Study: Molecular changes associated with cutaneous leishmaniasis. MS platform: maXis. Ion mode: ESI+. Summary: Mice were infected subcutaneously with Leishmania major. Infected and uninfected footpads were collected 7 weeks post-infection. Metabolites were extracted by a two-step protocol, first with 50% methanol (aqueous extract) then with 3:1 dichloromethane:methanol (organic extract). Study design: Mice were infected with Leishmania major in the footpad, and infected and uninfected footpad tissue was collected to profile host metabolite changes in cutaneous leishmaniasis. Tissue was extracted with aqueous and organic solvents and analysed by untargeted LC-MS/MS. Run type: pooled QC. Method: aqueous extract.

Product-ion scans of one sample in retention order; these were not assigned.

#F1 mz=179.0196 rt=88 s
74.955:5, 79.024:37, 80.015:7, 84.084:8, 84.962:6, 88.005:8, 88.973:7, 90.949:6, 91.058:18, 95.010:9, 95.052:8, 97.010:17, 100.081:6, 101.005:100, 105.037:5, 118.926:9, 119.012:8, 120.944:7, 134.957:5, 138.952:6, 138.968:8, 141.096:6, 143.076:10, 150.985:9, 152.967:13, 153.960:7, 159.007:12, 170.012:8

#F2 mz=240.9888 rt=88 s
79.025:7, 81.073:6, 84.083:8, 84.963:100, 100.992:7, 102.974:45, 105.034:6, 117.070:8, 119.092:10, 120.083:20, 120.987:9, 125.004:10, 125.041:7, 133.954:6, 134.980:6, 136.932:8, 138.994:12, 162.011:6, 166.086:9, 170.919:18, 174.989:6, 180.982:7, 186.993:9, 188.927:21, 195.962:9, 198.993:28, 206.938:7, 222.018:9

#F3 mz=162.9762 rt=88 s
79.024:27, 84.030:6, 84.049:6, 84.963:100, 85.062:20, 87.991:8, 98.991:6, 102.972:25, 120.987:7, 133.983:9, 136.950:9, 150.946:10

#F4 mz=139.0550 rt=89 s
79.025:100, 92.055:5, 93.047:4, 95.010:11, 97.068:6, 104.015:22, 120.042:5, 121.038:7, 122.043:4, 134.976:5, 135.003:6

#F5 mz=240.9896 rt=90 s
79.026:8, 84.049:4, 84.086:6, 84.962:100, 91.958:4, 98.107:5, 100.036:3, 102.972:27, 107.055:8, 120.083:10, 120.985:10, 123.968:5, 126.972:4, 127.107:4, 138.993:4, 148.064:4, 152.988:4, 162.977:4, 166.088:5, 169.101:4, 170.966:5, 171.002:5, 180.917:8, 180.987:9, 188.929:12, 198.990:11, 200.932:5, 210.975:5

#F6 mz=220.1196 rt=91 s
79.024:40, 80.024:14, 84.076:16, 84.961:13, 88.957:12, 90.983:13, 91.057:15, 102.953:14, 104.018:15, 116.033:13, 118.944:12, 119.936:12, 132.956:12, 134.960:100, 140.075:12, 143.932:17, 146.934:14, 150.948:14, 151.000:12, 152.969:60, 153.938:13, 153.966:12, 159.010:26, 160.947:11, 164.968:12, 196.960:24, 209.072:11, 220.122:35

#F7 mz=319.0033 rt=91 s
74.939:5, 84.963:100, 86.098:10, 97.091:5, 102.972:33, 116.073:5, 120.080:5, 120.987:10, 132.085:8, 134.980:10, 137.011:5, 138.995:11, 141.016:9, 157.016:7, 158.996:5, 162.978:24, 177.978:5, 180.986:40, 198.998:20, 203.893:5, 205.812:6, 210.101:5, 216.981:7, 222.992:5, 230.993:5, 240.990:19, 274.046:6, 284.157:5

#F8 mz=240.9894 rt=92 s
79.026:3, 81.073:6, 83.091:3, 84.962:100, 95.083:2, 100.044:4, 102.973:16, 104.023:5, 120.081:7, 120.983:16, 122.986:4, 123.967:8, 138.995:6, 142.023:2, 152.931:3, 162.977:15, 164.975:4, 172.950:3, 180.985:4, 182.034:3, 188.925:5, 195.921:3, 198.993:6, 201.964:4, 206.937:5, 211.945:4, 213.117:3, 239.176:3

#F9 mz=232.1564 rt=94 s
79.029:10, 84.083:26, 85.032:100, 88.958:9, 90.951:9, 98.979:8, 100.971:13, 114.975:7, 116.964:13, 117.974:7, 118.952:10, 118.980:7, 125.964:8, 128.964:7, 131.978:12, 133.067:7, 136.990:10, 143.049:10, 146.950:14, 154.911:8, 162.975:15, 190.935:8, 190.964:19, 207.962:8, 208.113:7, 208.971:7, 209.975:9, 232.158:36

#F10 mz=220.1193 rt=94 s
78.999:7, 79.025:40, 90.056:8, 105.938:7, 112.066:8, 118.041:7, 120.938:6, 123.966:6, 124.080:17, 129.984:7, 134.958:75, 135.009:10, 135.960:14, 138.951:18, 141.000:6, 143.992:9, 148.064:8, 152.969:100, 156.964:8, 161.992:7, 165.014:9, 168.962:29, 170.997:10, 178.946:15, 178.981:11, 191.022:9, 196.961:6, 220.121:19

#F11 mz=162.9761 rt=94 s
79.024:29, 82.997:9, 84.066:6, 84.083:4, 84.962:100, 85.032:12, 85.061:19, 102.973:32, 120.979:5, 125.989:9, 127.966:5, 136.957:5, 150.950:5, 152.953:4, 153.010:6

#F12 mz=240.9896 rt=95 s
79.026:7, 81.074:4, 84.084:11, 84.963:100, 87.099:4, 88.999:5, 93.072:4, 95.088:4, 102.972:23, 103.968:5, 120.085:5, 120.984:12, 123.118:4, 134.922:3, 135.903:2, 138.994:9, 144.954:5, 151.981:3, 152.932:3, 162.973:12, 166.088:4, 167.967:3, 171.004:7, 180.914:3, 188.926:2, 197.066:4, 198.997:10, 206.937:8

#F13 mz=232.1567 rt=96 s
79.026:10, 85.031:100, 86.010:10, 87.050:9, 88.963:10, 92.951:10, 108.959:14, 109.068:8, 126.971:12, 135.954:8, 136.956:14, 143.951:13, 144.107:9, 144.969:10, 146.964:14, 156.080:9, 156.929:8, 158.967:9, 168.964:8, 169.933:16, 172.956:10, 175.028:11, 178.972:9, 179.937:12, 199.152:8, 203.945:9, 207.963:8, 232.157:20

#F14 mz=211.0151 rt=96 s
84.962:29, 86.099:100, 87.102:25, 90.951:18, 91.951:21, 95.059:22, 102.972:8, 108.961:18, 113.001:13, 121.042:14, 132.106:22, 153.940:15, 159.014:17, 159.064:17, 163.967:15, 165.914:20, 168.077:6, 171.954:11, 180.916:14, 181.889:15, 188.925:14, 188.972:12, 190.963:14

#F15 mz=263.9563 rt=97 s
79.025:24, 80.027:21, 84.965:12, 92.988:17, 112.926:13, 113.065:14, 114.970:14, 121.099:12, 128.985:14, 129.104:12, 130.982:13, 137.015:12, 140.932:14, 140.954:12, 142.953:23, 143.930:18, 149.016:15, 150.954:23, 154.982:17, 155.989:13, 158.955:100, 160.952:16, 166.959:18, 168.965:15, 185.939:13, 186.015:16, 186.976:14, 231.027:13

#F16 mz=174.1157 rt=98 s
84.960:30, 86.010:35, 86.991:11, 90.951:16, 94.995:19, 95.011:92, 95.090:15, 96.013:18, 104.018:100, 105.045:15, 106.996:12, 108.995:18, 116.010:32, 116.054:16, 118.923:16, 122.028:16, 122.967:13, 123.953:14, 125.017:26, 127.001:14, 130.067:15, 131.952:18, 132.077:11, 139.075:14, 146.981:14, 147.055:15, 149.947:22, 157.014:15

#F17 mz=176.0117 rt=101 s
79.025:5, 84.962:8, 86.006:21, 86.999:3, 92.015:2, 94.076:3, 95.012:100, 96.009:9, 97.010:3, 98.990:3, 102.974:4, 103.028:3, 104.017:38, 107.006:3, 109.990:4, 111.000:2, 116.008:19, 116.133:3, 117.003:8, 118.004:9, 118.997:3, 120.014:4, 125.015:27, 127.010:2, 129.011:3, 134.939:2, 135.009:2, 157.010:3

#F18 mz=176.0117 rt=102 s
77.002:4, 81.063:5, 84.965:4, 86.007:9, 86.028:3, 90.950:3, 94.073:2, 95.011:100, 96.005:5, 102.970:3, 104.017:35, 108.965:3, 111.052:2, 112.084:4, 116.009:12, 117.004:4, 118.002:9, 119.003:7, 125.013:33, 126.012:4, 126.074:2, 132.016:3, 132.962:3, 153.016:2, 153.914:4, 154.023:2

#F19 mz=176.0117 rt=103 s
77.000:3, 79.952:3, 84.967:4, 86.007:11, 95.012:100, 96.013:6, 97.012:4, 97.039:3, 100.991:4, 103.062:3, 103.956:3, 104.015:31, 105.014:5, 108.990:3, 116.009:24, 117.007:4, 118.000:3, 118.963:3, 119.052:6, 120.984:3, 125.014:34, 132.962:4, 133.010:3, 146.010:3, 146.945:4, 146.998:4, 152.993:7, 165.014:3

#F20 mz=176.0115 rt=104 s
79.021:3, 84.964:16, 85.885:3, 86.005:27, 86.995:5, 91.056:4, 95.011:100, 95.064:6, 96.014:7, 97.008:6, 100.946:4, 101.944:5, 104.017:44, 105.015:5, 105.037:4, 107.005:7, 109.031:6, 115.941:5, 116.008:19, 117.001:5, 118.992:5, 122.032:5, 125.013:40, 129.010:4, 130.097:3, 130.969:4, 140.923:3, 170.985:5

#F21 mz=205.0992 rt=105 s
84.963:10, 91.057:15, 102.971:2, 103.056:2, 115.056:26, 116.062:4, 117.060:21, 118.067:100, 119.070:9, 120.980:3, 130.067:11, 132.083:26, 142.066:20, 143.076:37, 144.082:32, 145.089:3, 146.062:57, 147.069:3, 155.065:5, 158.956:3, 159.092:12, 170.063:13, 188.073:38

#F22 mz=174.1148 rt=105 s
79.025:6, 84.964:15, 85.070:12, 86.008:18, 90.908:14, 90.950:15, 95.013:100, 95.091:6, 104.023:12, 109.995:6, 113.963:11, 116.011:21, 118.920:9, 120.984:7, 125.015:10, 129.010:14, 136.930:4, 139.074:14, 149.966:7, 150.014:5, 150.971:7, 160.950:8

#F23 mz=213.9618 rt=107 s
84.965:28, 86.006:57, 90.952:26, 92.957:19, 95.011:100, 95.990:18, 96.128:9, 102.970:15, 104.017:91, 107.024:20, 108.963:10, 116.008:37, 117.098:5, 118.930:15, 122.054:15, 125.013:44, 126.007:20, 133.053:12, 136.066:16, 160.011:19, 162.973:13, 181.038:9, 183.022:12, 190.962:12, 192.115:14, 193.959:11, 204.945:13

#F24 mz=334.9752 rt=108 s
79.024:38, 84.049:7, 85.104:5, 90.950:16, 106.985:9, 120.941:6, 134.957:58, 135.959:6, 136.961:8, 145.004:6, 150.953:34, 150.972:13, 152.062:5, 152.969:100, 156.963:5, 158.066:5, 158.956:6, 159.093:5, 168.963:37, 177.015:6, 178.947:7, 185.990:5, 188.929:5, 194.966:8, 196.957:30, 204.941:5, 256.273:7, 317.112:6

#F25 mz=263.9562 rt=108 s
79.022:28, 86.100:32, 98.004:13, 102.973:24, 103.054:28, 107.090:16, 115.972:12, 118.089:12, 128.929:11, 130.071:30, 132.961:13, 135.985:11, 138.995:13, 142.952:27, 143.935:20, 145.929:13, 152.965:20, 154.969:13, 158.957:100, 160.955:16, 176.990:18, 178.931:13, 185.033:14, 186.972:12, 197.095:16, 217.085:15, 254.893:12, 256.944:14

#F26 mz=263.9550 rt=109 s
79.025:42, 80.941:9, 84.082:10, 86.099:17, 100.950:10, 102.971:8, 108.963:9, 123.014:8, 124.076:9, 127.931:7, 132.040:9, 132.081:7, 138.957:6, 142.953:21, 143.932:20, 147.015:9, 154.939:7, 154.968:16, 158.956:100, 160.957:31, 160.993:10, 165.057:6, 168.961:22, 184.961:8, 191.998:8, 199.108:7, 202.975:8, 204.946:6

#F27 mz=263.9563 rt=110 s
74.995:9, 79.025:26, 81.021:7, 81.059:7, 84.047:11, 84.088:9, 90.949:7, 93.072:11, 100.950:10, 108.964:18, 118.927:10, 119.929:6, 120.079:9, 134.959:11, 142.952:29, 143.931:44, 145.926:9, 152.967:10, 153.928:7, 158.959:100, 160.951:8, 170.961:9, 172.955:13, 181.014:7, 190.965:8, 218.958:9, 235.007:7, 248.079:8

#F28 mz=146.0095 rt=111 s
74.954:11, 79.024:13, 84.083:36, 86.007:14, 90.953:25, 91.057:63, 95.013:100, 104.018:63, 108.962:13, 109.064:12, 115.980:15, 116.064:17, 117.062:28, 118.068:46, 119.065:5, 121.970:9, 121.985:11, 125.013:23, 127.989:10, 129.071:12, 129.168:5, 130.046:8, 131.962:11, 134.921:14, 136.957:11, 141.942:7

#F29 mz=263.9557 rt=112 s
79.024:33, 80.026:9, 83.935:10, 84.048:17, 87.105:9, 99.007:11, 107.022:9, 110.075:9, 128.927:15, 130.062:9, 134.078:14, 138.094:12, 140.992:18, 142.954:16, 143.932:38, 148.935:11, 149.952:9, 158.955:100, 160.955:27, 168.955:21, 173.959:11, 177.050:9, 181.978:10, 184.957:13, 188.972:10, 201.936:11, 202.078:9, 262.134:9

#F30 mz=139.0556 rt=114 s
79.024:100, 80.025:10, 93.048:10, 95.012:40, 95.061:8, 97.008:15, 97.044:9, 103.996:7, 105.015:10, 109.000:10, 109.053:12, 112.932:8, 112.977:9, 120.929:5

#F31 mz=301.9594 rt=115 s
84.046:21, 84.962:36, 90.951:29, 108.961:40, 118.929:39, 121.090:21, 125.964:18, 134.959:52, 136.088:21, 136.935:41, 137.017:24, 146.924:18, 150.954:36, 152.969:93, 153.967:25, 156.960:18, 162.946:19, 168.963:60, 180.956:19, 180.987:27, 183.020:21, 186.976:24, 196.957:27, 198.037:18, 221.950:18, 223.945:100, 255.053:20, 260.057:22

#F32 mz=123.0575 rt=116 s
78.037:16, 79.296:7, 80.052:100, 87.497:4, 123.058:69

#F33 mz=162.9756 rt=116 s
79.024:16, 80.030:6, 84.963:100, 85.063:48, 98.979:4, 102.975:33, 111.036:10, 120.984:12, 132.961:4, 136.956:5, 138.953:4, 140.999:3, 152.932:6, 152.990:3, 155.029:6, 160.070:6

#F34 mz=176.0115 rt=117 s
77.005:4, 79.022:2, 86.007:25, 95.012:100, 96.007:3, 104.017:56, 107.003:6, 116.009:43, 116.999:3, 118.002:7, 125.014:45, 129.006:2, 130.026:2, 146.011:9

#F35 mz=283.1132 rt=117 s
79.057:2, 84.962:3, 90.947:2, 100.998:3, 104.078:3, 115.055:11, 117.064:11, 118.068:100, 119.071:22, 130.067:7, 132.083:23, 142.067:18, 143.075:23, 144.082:42, 145.086:6, 146.063:85, 146.091:3, 147.066:10, 152.980:2, 155.063:7, 159.093:6, 170.062:20, 171.064:7, 181.969:2, 188.073:68, 188.928:7, 189.080:7, 205.101:11

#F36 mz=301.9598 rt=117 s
79.024:30, 90.951:32, 108.958:26, 110.075:12, 116.972:12, 118.926:16, 120.083:17, 120.940:16, 123.059:13, 131.958:11, 133.952:19, 134.958:74, 136.938:35, 136.955:34, 138.955:32, 150.953:45, 152.970:64, 153.944:17, 159.063:11, 161.947:19, 164.937:12, 165.011:15, 168.963:100, 169.977:12, 172.947:12, 180.986:14, 196.960:17, 223.946:45

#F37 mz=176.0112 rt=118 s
77.002:9, 79.025:2, 86.007:34, 95.012:100, 96.008:3, 104.017:66, 107.004:6, 116.008:39, 117.006:5, 118.001:2, 125.014:47, 146.008:3

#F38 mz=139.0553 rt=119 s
79.024:100, 86.007:10, 90.952:7, 93.048:10, 95.012:16, 95.063:7, 98.986:5, 104.016:30, 105.013:8, 108.996:9, 118.017:16, 120.025:7, 126.010:10

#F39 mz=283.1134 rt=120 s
91.058:5, 115.056:9, 116.915:2, 117.061:15, 118.068:61, 119.069:7, 130.068:6, 132.083:29, 133.085:6, 139.043:2, 142.067:13, 143.075:25, 144.081:28, 145.083:5, 146.061:100, 147.063:5, 159.093:11, 160.078:5, 162.968:2, 170.065:7, 171.065:3, 188.072:70, 189.073:14, 196.963:2, 205.097:9, 206.039:2

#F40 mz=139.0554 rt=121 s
79.024:100, 95.012:37, 97.010:10, 104.018:16, 109.001:14, 109.025:8, 121.042:7, 125.040:5

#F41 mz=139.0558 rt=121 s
79.025:100, 86.005:7, 87.003:6, 93.045:7, 95.011:28, 96.017:9, 104.017:24, 105.015:10, 109.069:3, 117.001:8, 118.000:7, 121.042:6, 125.012:7, 126.014:6

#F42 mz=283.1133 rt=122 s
79.022:7, 82.981:4, 91.058:9, 115.056:8, 117.060:13, 118.067:100, 132.084:27, 140.032:4, 142.067:29, 143.054:4, 143.077:28, 144.084:43, 145.086:6, 146.061:92, 147.064:14, 159.094:14, 167.146:4, 170.062:16, 171.001:4, 183.116:4, 188.073:59, 188.928:4, 189.076:8, 195.012:4, 199.978:5, 205.104:4, 212.000:4, 243.021:4

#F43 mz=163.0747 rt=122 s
79.024:55, 81.021:8, 83.024:8, 84.885:4, 84.964:100, 85.061:59, 85.089:6, 100.939:7, 102.957:6, 102.972:21, 108.011:8, 120.984:8, 121.022:11, 134.921:6, 134.982:8, 136.975:5, 144.994:8

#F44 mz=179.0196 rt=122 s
79.025:53, 84.960:12, 86.009:25, 90.953:9, 91.057:20, 94.997:7, 95.012:13, 96.013:12, 97.008:39, 99.008:8, 101.005:100, 105.015:12, 105.036:21, 106.013:11, 108.960:7, 108.996:9, 111.014:8, 117.008:9, 118.004:7, 119.020:7, 119.937:7, 128.028:6, 133.010:11, 134.954:20, 138.956:6, 152.969:13, 168.961:9, 173.006:7

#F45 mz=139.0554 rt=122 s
79.024:100, 79.069:3, 87.005:7, 88.023:5, 95.013:11, 97.006:10, 104.018:6, 105.015:10, 105.135:3, 111.022:7, 111.042:6, 116.974:6, 121.044:12, 127.009:8, 129.026:5

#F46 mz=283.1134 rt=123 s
79.024:4, 84.962:7, 91.055:6, 115.055:7, 117.058:8, 117.073:10, 118.068:80, 125.998:5, 130.070:11, 132.053:6, 132.086:8, 133.084:5, 142.070:15, 143.076:12, 144.085:33, 146.062:100, 147.066:12, 150.953:5, 159.095:13, 170.063:11, 174.926:4, 184.019:5, 188.073:30, 189.072:4, 190.077:5, 196.972:4, 205.099:6, 209.924:5

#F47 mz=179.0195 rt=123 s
78.999:6, 79.024:26, 88.968:5, 89.941:5, 90.951:10, 91.056:19, 91.965:5, 95.011:17, 96.009:6, 97.009:29, 98.031:6, 101.006:100, 104.020:12, 106.016:5, 108.998:7, 109.993:8, 110.022:5, 115.987:5, 118.003:6, 119.024:6, 119.050:11, 125.010:5, 131.977:5, 134.959:13, 136.955:5, 137.944:5, 149.029:5, 152.970:18

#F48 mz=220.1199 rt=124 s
74.961:11, 79.025:78, 85.917:12, 89.967:13, 90.903:14, 90.948:32, 91.057:14, 98.028:15, 102.972:12, 108.962:12, 116.005:27, 120.945:39, 124.080:21, 125.979:14, 134.959:54, 137.947:27, 143.987:32, 145.939:18, 150.953:18, 152.972:100, 154.949:11, 158.956:35, 159.006:30, 169.931:17, 171.004:14, 178.948:17, 196.960:23, 198.950:12

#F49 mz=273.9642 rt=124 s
79.024:28, 88.969:13, 89.970:17, 90.950:100, 91.059:27, 92.950:14, 97.010:14, 108.961:64, 113.968:14, 118.926:22, 133.949:16, 137.990:14, 150.920:17, 152.954:19, 154.934:24, 157.015:25, 160.953:22, 167.109:14, 179.964:14, 180.984:14, 182.929:13, 193.952:15, 194.992:17, 195.951:18, 198.999:16, 202.970:14, 213.950:14, 270.142:17

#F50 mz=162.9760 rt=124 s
79.024:42, 84.962:100, 85.061:21, 87.927:4, 93.020:7, 97.013:5, 100.938:5, 102.972:25, 103.976:6, 108.049:6, 118.950:5, 120.982:4, 123.997:6, 135.988:6, 136.955:4, 144.048:5, 145.047:3

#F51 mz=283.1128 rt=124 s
79.024:9, 81.022:7, 82.068:8, 83.091:7, 91.059:8, 115.038:6, 115.058:16, 116.969:6, 117.064:15, 118.067:100, 119.071:17, 120.082:6, 126.095:8, 128.016:6, 128.988:6, 130.068:10, 132.083:29, 143.076:26, 144.083:32, 145.089:10, 146.062:67, 159.091:9, 170.055:7, 188.072:70, 189.073:14, 193.997:8, 194.985:6, 204.943:9
